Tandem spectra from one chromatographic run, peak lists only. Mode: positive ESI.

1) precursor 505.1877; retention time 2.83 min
209.1518 : 1000
181.0472 : 404
211.1331 : 312
355.0838 : 303
342.0665 : 284
210.1577 : 275
112.0903 : 257
121.1053 : 257
366.6595 : 257
125.0977 : 248
130.1082 : 248
131.0887 : 248
149.0651 : 248
125.9778 : 239

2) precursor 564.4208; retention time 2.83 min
547.3335 : 1000
307.1660 : 788
337.1015 : 441
265.1617 : 300
177.1129 : 280
133.0873 : 222
548.3340 : 215
116.0169 : 205
309.1917 : 165
338.1013 : 158
132.1092 : 155
308.1673 : 148
365.1409 : 148
250.1463 : 145

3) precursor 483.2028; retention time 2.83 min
181.0489 : 1000
343.1044 : 202
231.0645 : 170
311.0960 : 153
325.0931 : 153
397.1269 : 142
182.0555 : 120
199.0582 : 107
207.0654 : 98
283.0820 : 96
140.0480 : 81
151.0353 : 74
241.0717 : 74
283.1524 : 72

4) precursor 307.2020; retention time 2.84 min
162.0220 : 1000
290.1414 : 290
144.0115 : 153
291.1446 : 80
116.0158 : 75
163.0236 : 73
164.0171 : 71
187.1138 : 53
129.1282 : 33
179.0448 : 31
111.1149 : 28
146.0080 : 27
249.1011 : 27
184.1528 : 26

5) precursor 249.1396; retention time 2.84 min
115.0523 : 1000
187.0767 : 671
231.1001 : 623
159.0783 : 589
141.0692 : 569
129.0693 : 534
155.0575 : 452
144.0550 : 445
233.1156 : 425
189.0889 : 356
221.1171 : 315
204.0770 : 308
233.0784 : 308
160.0491 : 294

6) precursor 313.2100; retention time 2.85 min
149.0596 : 1000
105.0328 : 263
133.0627 : 171
107.0852 : 138
209.1166 : 106
123.1135 : 94
105.0682 : 92
217.1088 : 92
149.0970 : 88
121.1004 : 85
130.0508 : 83
167.1063 : 83
165.0949 : 81
278.1364 : 74

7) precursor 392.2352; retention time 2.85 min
260.1498 : 1000
189.0625 : 153
179.0686 : 138
187.0712 : 125
361.1342 : 116
261.1518 : 113
200.0871 : 104
188.0564 : 98
290.0670 : 92
172.0651 : 89
249.1494 : 89
384.7478 : 89
241.0815 : 86
197.0558 : 83

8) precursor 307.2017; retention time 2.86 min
162.0221 : 1000
290.1423 : 279
144.0113 : 133
116.0160 : 79
187.1142 : 69
291.1426 : 59
163.0239 : 52
164.0200 : 45
289.1434 : 36
292.1425 : 25
179.0496 : 24
111.1163 : 23
127.0379 : 17
129.1253 : 16

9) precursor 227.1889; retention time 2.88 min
151.1114 : 1000
209.1542 : 816
109.1009 : 627
191.1440 : 450
127.1121 : 432
169.1225 : 355
210.1548 : 272
149.1308 : 251
123.0807 : 249
133.1017 : 213
127.0757 : 210
99.0802 : 186
192.1460 : 183
167.1443 : 180

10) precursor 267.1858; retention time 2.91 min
249.1115 : 1000
182.1050 : 962
250.1086 : 717
141.0695 : 641
265.1382 : 622
128.0595 : 566
265.0164 : 547
203.1473 : 528
189.0905 : 509
129.0514 : 491
185.0833 : 491
193.0813 : 491
207.1024 : 491
247.0965 : 491

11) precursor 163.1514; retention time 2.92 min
107.0700 : 1000
101.0954 : 229
105.0324 : 206
123.0806 : 83
108.0741 : 71
131.0496 : 62
100.9904 : 56
115.0529 : 53
145.0988 : 48
102.0967 : 47
145.0190 : 42
90.0638 : 39
89.0609 : 35
128.0572 : 28

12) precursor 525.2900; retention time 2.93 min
137.0594 : 1000
327.1593 : 864
365.1358 : 402
295.1312 : 349
328.1651 : 286
163.0743 : 221
345.1700 : 201
135.0781 : 150
189.0881 : 136
296.1333 : 123
267.1572 : 116
366.1366 : 111
122.0359 : 110
181.0490 : 105

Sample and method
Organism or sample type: Homo sapiens
Acquired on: maXis
Study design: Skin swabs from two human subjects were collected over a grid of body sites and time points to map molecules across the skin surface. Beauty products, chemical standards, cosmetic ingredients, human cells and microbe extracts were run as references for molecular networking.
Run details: material: skin swab
Dataset: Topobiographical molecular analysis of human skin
